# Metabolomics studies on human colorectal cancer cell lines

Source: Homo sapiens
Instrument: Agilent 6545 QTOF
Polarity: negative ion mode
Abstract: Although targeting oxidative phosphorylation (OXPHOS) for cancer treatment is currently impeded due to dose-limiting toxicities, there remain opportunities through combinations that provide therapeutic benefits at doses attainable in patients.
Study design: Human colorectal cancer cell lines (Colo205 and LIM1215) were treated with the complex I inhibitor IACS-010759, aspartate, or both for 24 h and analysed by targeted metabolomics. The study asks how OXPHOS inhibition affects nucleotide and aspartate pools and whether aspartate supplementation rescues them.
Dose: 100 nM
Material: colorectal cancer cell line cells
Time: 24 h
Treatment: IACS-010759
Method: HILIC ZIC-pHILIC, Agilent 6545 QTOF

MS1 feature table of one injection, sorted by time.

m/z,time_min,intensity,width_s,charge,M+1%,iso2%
207.066,7.72,3.1e3,54,-,-,-
191.082,7.73,5.8e3,27,-,-,-
177.022,7.74,8.1e3,21,-,-,-
188.052,7.74,3.4e3,78,-,-,-
112.015,7.75,6.1e3,46,-,-,-
416.111,7.75,4.3e3,12,-,-,-
189.034,7.78,2.9e3,18,-,-,-
229.144,7.80,3.6e3,24,-,-,-
336.148,7.81,2.4e3,19,-,-,-
352.098,7.82,6.7e3,8,-,-,-
444.996,7.82,3.8e3,33,-,-,-
169.098,7.84,2.5e3,45,-,-,-
168.067,7.89,7.4e3,20,-,-,-
498.978,7.89,2.4e3,30,-,-,-
391.092,7.89,2.4e3,10,-,-,-
168.082,7.90,3.9e3,20,-,-,-
207.085,7.90,3.2e3,43,-,-,-
373.085,7.93,3.2e3,6,-,-,-
394.998,7.94,4.0e3,52,-,-,-
331.001,7.94,2.7e3,14,-,-,-
295.002,7.95,2.3e3,7,-,-,-
120.053,7.98,5.6e3,6,-,-,-
560.899,8.01,7.8e3,7,-,-,-
255.252,8.02,2.3e3,13,-,-,-
373.082,8.03,4.0e3,68,-,-,-
280.903,8.03,2.5e3,67,-,-,-
250.978,8.05,2.5e3,35,-,-,-
251.031,8.07,2.5e3,51,-,-,-
644.989,8.08,2.4e3,3,-,-,-
347.103,8.09,2.4e3,24,-,-,-
436.110,8.10,4.1e3,24,-,-,-
165.000,8.10,2.3e3,33,-,-,-
471.966,8.12,3.5e3,9,-,-,-
295.002,8.12,2.4e3,28,-,-,-
344.041,8.15,4.5e3,99,-,-,-
498.979,8.17,2.3e3,5,-,-,-
494.994,8.18,3.0e3,9,-,-,-
120.053,8.19,4.3e3,3,-,-,-
136.991,8.19,2.7e3,16,-,-,-
189.032,8.19,2.4e3,10,-,-,-
255.252,8.21,2.5e3,34,-,-,-
189.036,8.22,2.7e3,30,-,-,-
208.025,8.22,2.3e3,110,-,-,-
192.034,8.26,3.7e3,28,-,-,-
471.967,8.26,3.7e3,5,-,-,-
352.098,8.27,8.5e3,15,-,-,-
172.098,8.28,5.3e3,22,-,-,-
326.030,8.28,2.9e3,66,-,-,-
498.977,8.28,2.2e3,4,-,-,-
280.906,8.28,2.2e3,7,-,-,-
828.990,8.30,3.2e3,1021,-,-,-
437.088,8.31,2.2e3,39,-,-,-
252.087,8.34,3.7e3,24,-,-,-
293.196,8.34,2.4e3,49,-,-,-
339.221,8.36,2.8e3,18,-,-,-
693.971,8.37,2.3e3,283,-,-,-
419.079,8.37,2.1e3,126,-,-,-
172.114,8.38,2.4e3,28,-,-,-
342.046,8.38,2.1e3,28,-,-,-
436.087,8.39,7.9e3,213,-,-,-
434.099,8.39,5.7e3,205,-,-,-
494.994,8.42,3.3e3,7,-,-,-
231.004,8.45,4.7e3,70,-,-,-
471.966,8.46,3.1e3,8,-,-,-
247.451,8.47,3.6e3,7,-,-,-
444.996,8.48,3.5e3,10,-,-,-
380.904,8.49,2.5e3,118,-,-,-
372.098,8.53,2.6e3,225,-,-,-
141.924,8.53,2.3e3,86,-,-,-
560.899,8.55,7.4e3,3,-,-,-
353.101,8.55,2.5e3,16,-,-,-
250.977,8.55,2.2e3,13,-,-,-
434.123,8.56,2.6e3,7,-,-,-
471.966,8.57,3.0e3,3,-,-,-
498.979,8.57,2.5e3,14,-,-,-
394.998,8.58,4.3e3,7,-,-,-
436.110,8.58,4.0e3,20,-,-,-
391.093,8.58,2.9e3,47,-,-,-
544.993,8.58,2.8e3,3,-,-,-
373.083,8.60,3.3e3,173,-,-,-
166.070,8.63,2.5e3,95,-,-,-
353.100,8.63,2.2e3,15,-,-,-
344.062,8.64,3.1e3,69,-,-,-
560.900,8.65,7.3e3,14,-,-,-
331.001,8.65,2.5e3,17,-,-,-
87.008,8.65,2.1e3,73,-,-,-
189.037,8.66,2.3e3,3,-,-,-
294.982,8.69,5.0e3,305,-,-,-
120.053,8.70,4.9e3,15,-,-,-
251.030,8.70,2.5e3,74,-,-,-
244.098,8.71,2.1e3,16,-,-,-
250.976,8.72,2.4e3,5,-,-,-
187.078,8.74,8.7e3,28,-,-,-
200.002,8.74,4.3e3,22,-,-,-
603.987,8.75,2.6e3,6,-,-,-
99.045,8.75,2.3e3,37,-,-,-
471.967,8.77,3.2e3,16,-,-,-
326.187,8.79,2.6e3,159,-,-,-
326.051,8.80,2.4e3,108,-,-,-
235.025,8.84,2.3e3,10,-,-,-
